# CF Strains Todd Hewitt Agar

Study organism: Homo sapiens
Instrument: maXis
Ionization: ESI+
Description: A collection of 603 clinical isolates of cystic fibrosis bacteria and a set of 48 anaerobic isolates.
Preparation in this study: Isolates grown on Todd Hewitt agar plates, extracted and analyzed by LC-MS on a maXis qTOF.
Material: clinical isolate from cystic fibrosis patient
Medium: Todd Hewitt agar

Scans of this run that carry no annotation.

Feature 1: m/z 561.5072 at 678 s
91.010, 12; 159.011, 18; 176.086, 12
176.122, 14; 216.994, 12; 217.114, 14
251.248, 14; 289.362, 14; 457.424, 13
495.393, 15; 515.488, 34; 559.564, 46
559.701, 100; 561.512, 63

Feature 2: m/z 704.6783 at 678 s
87.063, 14; 99.105, 15; 109.121, 14
132.136, 14; 137.163, 17; 146.974, 18
158.997, 15; 244.218, 19; 305.048, 14
313.339, 18; 563.627, 100; 564.626, 25
646.434, 14; 671.526, 18

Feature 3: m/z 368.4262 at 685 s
90.977, 6; 136.961, 7; 139.999, 8
162.046, 7; 175.068, 6; 176.070, 6
183.145, 8; 183.182, 7; 184.884, 8
201.119, 6; 301.209, 7; 310.320, 7
324.331, 7; 368.427, 100

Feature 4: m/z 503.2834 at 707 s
87.046, 15; 151.101, 11; 162.049, 12
162.819, 16; 176.074, 11; 221.021, 12
371.157, 14; 380.728, 11; 437.213, 13
457.272, 14; 500.785, 17; 501.298, 18
501.436, 11; 503.283, 100

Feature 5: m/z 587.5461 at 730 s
107.976, 25; 134.019, 20; 170.998, 20
176.065, 23; 216.919, 34; 218.924, 22
226.954, 34; 239.142, 20; 282.163, 23
383.069, 18; 427.823, 21; 585.314, 20
585.519, 24; 587.550, 100

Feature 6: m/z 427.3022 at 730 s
90.975, 12; 140.064, 11; 158.963, 13
171.808, 12; 176.064, 12; 206.028, 13
252.004, 12; 300.156, 14; 302.009, 16
357.005, 11; 357.150, 12; 371.157, 12
425.359, 38; 427.302, 100

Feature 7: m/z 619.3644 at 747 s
144.074, 12; 162.047, 11; 175.031, 14
176.064, 22; 186.899, 14; 202.062, 12
293.155, 14; 357.145, 13; 412.994, 13
459.284, 13; 573.358, 15; 596.048, 12
617.405, 15; 619.366, 100

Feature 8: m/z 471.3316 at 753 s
158.967, 23; 162.998, 18; 172.978, 19
195.096, 17; 207.232, 17; 213.013, 20
216.924, 18; 217.006, 17; 286.039, 19
333.210, 18; 337.060, 15; 337.115, 21
429.320, 17; 471.327, 100

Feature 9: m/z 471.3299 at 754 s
135.011, 11; 184.887, 14; 211.119, 13
224.136, 11; 226.960, 12; 233.138, 13
252.877, 13; 265.016, 11; 314.998, 10
317.303, 10; 343.134, 12; 395.477, 17
469.389, 21; 471.332, 100

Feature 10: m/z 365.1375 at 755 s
90.983, 66; 105.067, 51; 158.966, 79
160.042, 58; 162.054, 55; 174.020, 66
183.187, 59; 213.004, 39; 226.017, 46
231.099, 67; 246.747, 53; 285.296, 39
349.315, 44; 363.175, 100

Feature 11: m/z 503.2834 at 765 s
90.982, 13; 147.115, 13; 180.047, 14
184.978, 14; 293.209, 14; 299.031, 13
320.860, 15; 331.208, 16; 362.670, 13
415.234, 13; 457.273, 32; 458.290, 13
501.333, 22; 503.283, 100

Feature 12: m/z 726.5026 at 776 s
120.969, 9; 164.007, 17; 203.160, 8
218.920, 8; 222.125, 8; 226.952, 10
312.040, 10; 440.513, 9; 585.485, 15
685.438, 100; 686.436, 45; 686.532, 10
687.440, 12; 726.494, 8
